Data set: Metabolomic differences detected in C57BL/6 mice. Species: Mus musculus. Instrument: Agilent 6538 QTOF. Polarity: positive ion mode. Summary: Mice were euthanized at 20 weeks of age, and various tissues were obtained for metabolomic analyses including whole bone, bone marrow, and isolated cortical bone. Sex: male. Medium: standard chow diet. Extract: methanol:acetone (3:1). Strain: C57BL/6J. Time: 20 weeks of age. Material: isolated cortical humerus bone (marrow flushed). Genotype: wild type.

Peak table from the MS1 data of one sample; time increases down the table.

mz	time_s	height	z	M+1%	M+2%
137.106	943	2.8e3	-	-	-
353.256	944	2.1e3	-	-	-
111.943	944	1.3e3	-	-	-
262.918	944	1.3e3	-	-	-
134.940	944	1.2e3	-	-	-
142.970	947	2.6e3	-	-	-
297.164	947	1.3e3	-	-	-
244.910	948	3.2e3	-	-	-
141.957	950	2.4e3	-	-	-
137.102	950	2.1e3	-	-	-
110.067	950	1.3e3	-	-	-
162.123	951	1.2e3	-	-	-
124.959	952	2.7e3	-	-	-
102.127	952	1.3e3	-	-	-
114.951	954	2.2e3	-	-	-
148.105	954	1.3e3	-	-	-
256.902	954	1.2e3	-	-	-
126.124	956	2.4e3	-	-	-
288.912	956	1.4e3	-	-	-
132.899	956	1.2e3	-	-	-
215.119	956	1.2e3	-	-	-
198.909	958	2.0e3	-	-	-
130.155	958	1.8e3	-	-	-
164.925	959	1.7e3	-	-	-
99.998	959	1.6e3	-	-	-
144.990	959	1.3e3	-	-	-
276.886	960	1.4e3	-	-	-
220.932	962	1.7e3	-	-	-
217.103	963	4.2e3	-	-	-
126.124	967	1.9e3	-	-	-
126.961	969	1.3e3	-	-	-
125.984	970	1.7e3	-	-	-
102.951	971	1.4e3	-	-	-
143.995	973	1.9e3	-	-	-
217.097	975	3.8e3	-	-	-
137.102	975	2.0e3	-	-	-
245.095	975	1.5e3	-	-	-
156.135	975	1.3e3	-	-	-
285.271	978	2.5e3	-	-	-
220.927	980	1.3e3	-	-	-
124.963	982	3.4e3	-	-	-
136.110	982	3.3e3	-	-	-
120.968	986	2.3e3	-	-	-
111.940	986	2.1e3	-	-	-
126.961	986	1.7e3	-	-	-
161.981	986	1.5e3	-	-	-
218.915	986	1.3e3	-	-	-
130.998	988	2.0e3	-	-	-
231.900	988	1.6e3	-	-	-
305.148	989	1.2e3	-	-	-
285.276	990	2.0e3	-	-	-
162.916	990	1.3e3	-	-	-
137.106	992	2.2e3	-	-	-
221.874	992	1.2e3	-	-	-
143.991	995	1.4e3	-	-	-
267.113	995	1.2e3	-	-	-
111.943	996	1.3e3	-	-	-
178.024	999	1.4e3	-	-	-
114.088	999	1.2e3	-	-	-
116.928	1001	1.8e3	-	-	-
220.932	1003	2.0e3	-	-	-
137.958	1004	2.5e3	-	-	-
305.148	1004	1.9e3	-	-	-
132.899	1004	1.6e3	-	-	-
126.961	1004	1.4e3	-	-	-
158.972	1005	2.0e3	-	-	-
125.984	1005	1.6e3	-	-	-
231.249	1005	1.2e3	-	-	-
138.101	1007	4.4e3	-	-	-
141.957	1008	2.3e3	-	-	-
161.101	1008	1.5e3	-	-	-
136.057	1010	3.3e3	-	-	-
261.122	1010	2.7e3	-	-	-
137.102	1010	1.8e3	-	-	-
102.937	1010	1.7e3	-	-	-
291.187	1010	1.3e3	-	-	-
269.129	1010	1.2e3	-	-	-
294.896	1012	2.2e3	-	-	-
305.154	1012	1.6e3	-	-	-
102.053	1012	1.6e3	-	-	-
193.991	1012	1.2e3	-	-	-
152.115	1015	1.4e3	-	-	-
369.345	1015	1.2e3	-	-	-
114.955	1016	2.8e3	-	-	-
217.103	1018	3.2e3	-	-	-
262.918	1018	1.5e3	-	-	-
214.910	1019	3.3e3	-	-	-
116.928	1020	1.9e3	-	-	-
231.900	1020	1.4e3	-	-	-
218.915	1020	1.2e3	-	-	-
137.106	1022	2.0e3	-	-	-
437.183	1022	1.4e3	-	-	-
141.953	1023	3.6e3	-	-	-
214.915	1025	2.4e3	-	-	-
305.154	1027	1.5e3	-	-	-
133.004	1029	1.3e3	-	-	-
244.915	1030	3.6e3	-	-	-
130.998	1030	2.0e3	-	-	-
102.053	1030	1.8e3	-	-	-
425.210	1030	1.3e3	-	-	-
276.886	1030	1.2e3	-	-	-
136.057	1031	2.7e3	-	-	-
1243.959	1031	1.8e3	-	-	-
110.056	1031	1.4e3	-	-	-
161.981	1033	1.2e3	-	-	-
138.097	1035	3.7e3	-	-	-
285.276	1035	2.2e3	-	-	-
231.900	1035	1.4e3	-	-	-
217.097	1038	3.9e3	-	-	-
105.008	1038	1.5e3	-	-	-
420.832	1038	1.3e3	-	-	-
126.965	1039	1.4e3	-	-	-
102.127	1041	1.7e3	-	-	-
239.234	1041	1.2e3	-	-	-
160.176	1042	1.3e3	-	-	-
217.103	1044	3.7e3	-	-	-
158.972	1044	3.2e3	-	-	-
149.901	1044	1.4e3	-	-	-
204.889	1044	1.2e3	-	-	-
205.905	1046	1.6e3	-	-	-
111.940	1049	1.8e3	-	-	-
143.995	1049	1.8e3	-	-	-
102.053	1049	1.6e3	-	-	-
217.097	1050	4.1e3	-	-	-
226.948	1050	2.3e3	-	-	-
231.905	1050	1.6e3	-	-	-
224.909	1052	1.4e3	-	-	-
146.077	1052	1.2e3	-	-	-
214.915	1056	3.3e3	-	-	-
168.933	1056	2.9e3	-	-	-
193.991	1057	1.8e3	-	-	-
110.067	1059	1.4e3	-	-	-
242.916	1059	1.2e3	-	-	-
266.170	1060	1.3e3	-	-	-
204.884	1060	1.2e3	-	-	-
110.056	1061	1.6e3	-	-	-
162.916	1061	1.3e3	-	-	-
149.042	1061	1.2e3	-	-	-
158.972	1063	2.6e3	-	-	-
178.024	1063	1.6e3	-	-	-
305.148	1063	1.2e3	-	-	-
297.164	1063	1.2e3	-	-	-
121.964	1064	1.8e3	-	-	-
215.083	1064	1.2e3	-	-	-
250.174	1064	1.2e3	-	-	-
381.291	1065	1.5e3	-	-	-
136.057	1067	2.9e3	-	-	-
134.093	1067	1.4e3	-	-	-
214.910	1068	2.8e3	-	-	-
220.932	1068	1.8e3	-	-	-
224.904	1068	1.3e3	-	-	-
150.929	1068	1.3e3	-	-	-
195.904	1069	1.9e3	-	-	-
137.102	1071	1.3e3	-	-	-
120.078	1072	1.6e3	-	-	-
133.004	1074	1.9e3	-	-	-
231.900	1074	1.7e3	-	-	-
134.988	1074	1.5e3	-	-	-
111.940	1076	2.1e3	-	-	-
137.962	1078	2.9e3	-	-	-
99.998	1078	2.2e3	-	-	-
109.099	1078	1.3e3	-	-	-
414.266	1078	1.3e3	-	-	-
217.103	1079	3.5e3	-	-	-
240.953	1080	2.5e3	-	-	-
218.915	1080	1.6e3	-	-	-
102.053	1080	1.6e3	-	-	-
243.936	1080	1.5e3	-	-	-
147.028	1082	3.3e3	-	-	-
285.276	1082	1.9e3	-	-	-
143.995	1083	1.5e3	-	-	-
231.905	1084	1.4e3	-	-	-
120.964	1086	5.5e3	-	-	-
226.948	1086	2.2e3	-	-	-
248.893	1086	1.2e3	-	-	-
420.839	1086	1.2e3	-	-	-
168.933	1087	3.2e3	-	-	-
198.909	1087	1.8e3	-	-	-
194.932	1089	9.8e3	-	-	-
143.991	1089	1.4e3	-	-	-
110.056	1090	1.3e3	-	-	-
121.968	1091	1.6e3	-	-	-
214.910	1093	3.6e3	-	-	-
152.901	1093	1.7e3	-	-	-
217.097	1094	4.0e3	-	-	-
288.918	1094	1.2e3	-	-	-
100.928	1097	7.0e3	-	-	-
137.106	1097	1.4e3	-	-	-
124.963	1098	4.5e3	-	-	-
137.958	1099	2.9e3	-	-	-
240.953	1099	2.1e3	-	-	-
143.995	1099	1.6e3	-	-	-
133.004	1099	1.4e3	-	-	-
420.839	1101	1.3e3	-	-	-
107.006	1102	2.9e3	-	-	-
285.276	1102	2.0e3	-	-	-
100.953	1104	6.8e3	-	-	-
142.974	1108	3.6e3	-	-	-
246.857	1108	2.4e3	-	-	-
158.972	1108	2.2e3	-	-	-
